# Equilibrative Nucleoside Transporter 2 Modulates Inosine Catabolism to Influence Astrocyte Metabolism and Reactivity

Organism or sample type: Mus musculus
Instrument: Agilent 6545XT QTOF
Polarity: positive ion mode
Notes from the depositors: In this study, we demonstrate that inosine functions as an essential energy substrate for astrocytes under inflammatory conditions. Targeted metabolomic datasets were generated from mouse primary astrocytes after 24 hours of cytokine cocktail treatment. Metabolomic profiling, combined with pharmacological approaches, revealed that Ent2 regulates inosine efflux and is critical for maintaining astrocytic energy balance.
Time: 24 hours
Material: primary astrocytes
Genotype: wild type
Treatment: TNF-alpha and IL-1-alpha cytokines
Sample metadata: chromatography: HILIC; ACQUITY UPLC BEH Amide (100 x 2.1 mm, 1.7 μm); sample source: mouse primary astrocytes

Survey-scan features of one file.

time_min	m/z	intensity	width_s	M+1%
3.68	874.964	2.0e3	2	24
3.69	530.980	1.1e4	6	8
3.69	694.986	6.7e3	5	-
3.69	776.988	5.0e3	5	-
3.69	940.994	2.9e3	4	-
3.69	858.991	2.7e3	4	-
3.70	1022.996	1.6e3	4	-
3.72	679.013	1.8e4	4	10
3.72	761.015	1.2e4	4	14
3.72	843.018	6.8e3	4	18
3.72	925.020	5.8e3	4	18
3.72	1007.023	3.7e3	3	19
3.72	1089.025	1.6e3	3	-
3.73	268.999	1.1e5	4	3
3.73	515.007	2.7e4	4	7
3.73	433.004	2.3e4	4	7
3.73	597.010	1.5e4	4	11
3.73	351.001	3.3e3	4	11
3.73	784.976	2.9e3	3	20
3.73	702.973	2.7e3	3	18
3.73	948.980	2.0e3	3	25
3.73	866.978	1.6e3	4	21
3.73	964.954	1.3e3	5	34
3.74	104.993	4.0e4	5	2
3.74	186.995	2.3e4	5	3
3.74	538.967	3.4e3	3	12
3.74	456.965	3.4e3	3	-
3.74	366.974	3.0e3	3	-
3.74	620.970	2.6e3	3	14
3.74	718.946	2.3e3	2	-
3.74	800.949	2.0e3	2	25
3.74	882.951	1.5e3	2	-
3.75	284.972	3.3e4	3	4
3.75	202.969	7.5e3	3	6
3.75	292.959	6.6e3	3	5
3.75	120.966	3.8e3	4	-
3.75	554.942	3.2e3	2	14
3.75	464.951	3.0e3	3	-
3.75	636.944	2.2e3	3	-
3.75	726.933	1.5e3	3	-
